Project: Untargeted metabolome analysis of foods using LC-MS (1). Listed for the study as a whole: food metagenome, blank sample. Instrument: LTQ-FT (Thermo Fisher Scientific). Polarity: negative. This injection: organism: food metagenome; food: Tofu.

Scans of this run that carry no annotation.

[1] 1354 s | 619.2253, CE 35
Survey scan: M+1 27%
310.158 <100.0>,
309.107 <86.7>,
311.255 <68.3>,
392.376 <10.4>,
291.117 <6.7>,
292.002 <5.3>,
576.404 <4.9>,
471.245 <4.3>,
574.890 <4.2>,
247.239 <3.7>,
402.941 <3.3>,
409.106 <2.5>

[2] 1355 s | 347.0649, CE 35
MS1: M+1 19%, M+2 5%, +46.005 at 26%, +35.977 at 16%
303.174 <100.0>,
128.023 <55.6>,
223.066 <47.7>,
218.079 <36.5>,
329.198 <28.8>,
285.228 <22.5>,
241.122 <21.9>,
309.265 <14.5>,
194.952 <11.1>,
180.024 <8.2>,
300.990 <6.6>,
286.275 <5.1>,
304.212 <3.8>,
205.258 <3.1>,
162.994 <2.8>,
118.924 <2.7>,
234.977 <2.3>,
311.195 <2.1>

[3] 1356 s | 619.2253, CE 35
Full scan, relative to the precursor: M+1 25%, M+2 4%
309.123 <100.0>,
291.186 <14.1>

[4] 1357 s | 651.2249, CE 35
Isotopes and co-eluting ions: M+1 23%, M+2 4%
309.198 <100.0>,
291.236 <20.9>,
604.930 <2.3>,
633.529 <2.3>

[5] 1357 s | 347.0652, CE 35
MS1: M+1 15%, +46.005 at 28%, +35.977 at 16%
303.199 <100.0>,
223.121 <77.0>,
218.055 <63.6>,
127.999 <62.6>,
241.029 <32.6>,
328.991 <28.4>,
309.259 <28.0>,
285.204 <27.3>,
180.039 <25.0>,
195.058 <14.4>,
300.955 <11.5>,
231.113 <7.7>,
311.046 <7.0>,
223.981 <5.4>,
304.303 <4.0>,
286.229 <3.8>,
234.968 <3.7>,
255.018 <3.5>,
163.005 <3.5>,
165.812 <3.4>,
249.225 <3.3>,
211.218 <3.2>,
301.895 <2.9>,
319.162 <2.9>,
208.774 <2.7>,
197.021 <2.7>,
239.107 <2.5>,
136.052 <2.4>,
314.998 <2.2>

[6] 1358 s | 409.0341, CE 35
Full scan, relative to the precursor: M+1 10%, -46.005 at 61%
363.187 <100.0>

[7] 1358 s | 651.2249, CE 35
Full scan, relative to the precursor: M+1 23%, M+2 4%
310.151 <100.0>,
309.140 <51.3>,
342.383 <15.7>,
292.168 <9.2>,
357.077 <8.5>,
291.042 <7.6>,
346.273 <3.7>,
633.906 <3.5>,
408.169 <3.5>,
210.908 <2.8>,
274.085 <2.6>,
606.906 <2.3>

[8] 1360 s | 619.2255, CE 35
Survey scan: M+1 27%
309.222 <100.0>,
291.126 <11.7>

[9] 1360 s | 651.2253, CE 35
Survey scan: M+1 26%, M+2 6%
309.228 <100.0>,
291.096 <9.4>,
604.979 <2.9>

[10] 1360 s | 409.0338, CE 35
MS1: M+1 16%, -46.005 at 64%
363.090 <100.0>,
365.074 <2.8>

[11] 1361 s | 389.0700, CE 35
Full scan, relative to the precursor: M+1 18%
190.970 <100.0>,
371.106 <36.3>,
343.234 <15.6>,
152.981 <10.9>,
147.034 <9.4>,
370.116 <6.5>,
208.985 <5.8>,
173.021 <5.4>,
341.178 <5.2>,
344.700 <4.7>,
220.758 <2.9>

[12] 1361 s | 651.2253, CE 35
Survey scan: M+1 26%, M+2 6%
310.211 <100.0>,
309.131 <89.9>,
292.252 <73.1>,
585.326 <48.7>,
554.518 <48.4>,
291.248 <18.4>,
494.262 <10.6>,
410.233 <9.9>,
368.259 <9.6>,
635.358 <9.5>,
497.898 <8.7>,
363.273 <7.6>,
553.067 <7.2>

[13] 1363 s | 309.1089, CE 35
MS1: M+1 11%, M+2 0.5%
127.964 <100.0>,
291.188 <85.7>,
180.034 <3.5>

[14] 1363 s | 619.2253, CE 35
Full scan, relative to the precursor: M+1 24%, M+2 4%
309.190 <100.0>,
291.146 <11.6>

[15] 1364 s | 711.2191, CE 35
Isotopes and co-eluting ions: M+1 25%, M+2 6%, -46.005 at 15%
665.340 <100.0>,
363.130 <94.9>,
693.096 <91.9>,
352.092 <13.7>,
673.064 <13.2>,
675.079 <12.0>,
364.164 <11.6>,
511.961 <10.5>,
288.937 <10.1>,
694.331 <7.0>,
668.162 <5.3>,
517.742 <5.2>,
657.285 <5.1>,
501.311 <5.0>,
569.093 <4.5>,
309.307 <4.3>,
494.400 <4.0>,
564.068 <3.8>,
317.901 <3.5>,
562.981 <3.0>,
530.062 <3.0>,
587.430 <2.8>,
582.201 <2.7>,
323.170 <2.4>

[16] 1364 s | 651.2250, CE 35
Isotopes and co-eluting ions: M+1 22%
309.198 <100.0>,
291.010 <8.8>,
604.946 <2.5>

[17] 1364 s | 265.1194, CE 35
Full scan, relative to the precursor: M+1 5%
247.094 <100.0>,
126.915 <45.8>,
221.128 <6.7>,
119.070 <3.4>,
128.034 <2.7>,
109.040 <2.0>

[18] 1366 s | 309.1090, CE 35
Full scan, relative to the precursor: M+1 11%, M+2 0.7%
128.005 <100.0>,
291.138 <88.5>,
180.016 <3.9>

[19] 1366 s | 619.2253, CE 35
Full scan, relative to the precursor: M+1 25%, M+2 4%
309.119 <100.0>,
310.103 <38.6>,
291.228 <11.5>,
292.188 <5.1>

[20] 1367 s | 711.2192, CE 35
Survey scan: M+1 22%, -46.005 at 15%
665.235 <100.0>,
693.263 <97.1>,
363.146 <80.3>,
675.077 <21.4>,
694.015 <11.9>,
401.424 <6.8>,
580.441 <6.4>,
550.634 <5.8>,
564.076 <4.5>,
683.427 <3.9>,
352.100 <3.4>,
477.839 <2.8>,
650.224 <2.8>,
309.156 <2.2>,
530.308 <2.2>

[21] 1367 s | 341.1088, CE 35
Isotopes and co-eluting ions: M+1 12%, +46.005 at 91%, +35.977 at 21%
178.982 <100.0>,
160.858 <21.5>,
112.931 <14.7>,
143.060 <11.4>,
294.945 <9.9>,
118.910 <7.3>,
130.904 <6.7>,
100.873 <5.7>,
148.939 <4.0>,
257.263 <3.0>,
322.984 <3.0>,
278.827 <2.4>

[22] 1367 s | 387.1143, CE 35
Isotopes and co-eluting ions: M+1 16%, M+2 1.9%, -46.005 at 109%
341.122 <100.0>,
368.935 <2.1>

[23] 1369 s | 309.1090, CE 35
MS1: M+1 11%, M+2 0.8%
127.927 <100.0>,
291.105 <91.4>,
180.073 <3.4>

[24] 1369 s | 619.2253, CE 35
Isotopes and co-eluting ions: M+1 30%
309.148 <100.0>,
310.244 <30.6>,
291.254 <13.2>

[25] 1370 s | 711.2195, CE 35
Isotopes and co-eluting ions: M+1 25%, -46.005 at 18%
693.114 <100.0>,
363.038 <57.0>,
665.241 <49.2>,
694.016 <30.0>,
662.656 <14.0>,
464.835 <11.2>,
595.405 <10.8>,
582.309 <10.0>,
511.256 <9.4>,
511.867 <7.3>,
497.431 <5.8>,
321.152 <5.7>,
530.250 <5.5>,
345.185 <5.4>,
672.921 <5.1>,
400.445 <4.8>,
401.055 <4.6>,
320.261 <4.3>,
675.606 <3.6>,
569.298 <3.6>

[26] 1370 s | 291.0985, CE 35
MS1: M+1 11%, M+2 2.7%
247.181 <100.0>,
127.001 <49.2>,
167.064 <27.2>,
184.985 <22.2>,
273.110 <21.2>,
119.033 <15.1>,
141.075 <5.7>,
108.949 <5.6>,
163.105 <3.8>

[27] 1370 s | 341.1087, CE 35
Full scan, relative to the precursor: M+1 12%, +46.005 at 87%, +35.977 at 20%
178.942 <100.0>,
161.039 <33.4>,
113.033 <29.6>,
142.947 <22.3>,
295.185 <19.8>,
130.965 <15.5>,
100.968 <10.9>,
118.966 <9.2>,
280.813 <4.5>,
212.164 <3.9>,
322.852 <2.8>,
148.938 <2.8>,
221.038 <2.4>

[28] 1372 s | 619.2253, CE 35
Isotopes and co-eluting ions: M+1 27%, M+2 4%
309.153 <100.0>,
310.219 <37.9>,
291.142 <9.8>,
610.392 <4.6>,
292.170 <3.3>

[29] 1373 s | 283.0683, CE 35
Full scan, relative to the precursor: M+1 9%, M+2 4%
150.940 <100.0>

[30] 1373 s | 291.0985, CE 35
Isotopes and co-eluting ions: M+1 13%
247.173 <100.0>,
127.031 <45.9>,
273.188 <24.0>,
167.060 <23.5>,
185.090 <14.1>,
119.042 <12.4>,
108.967 <5.5>,
141.051 <3.9>,
163.065 <3.4>
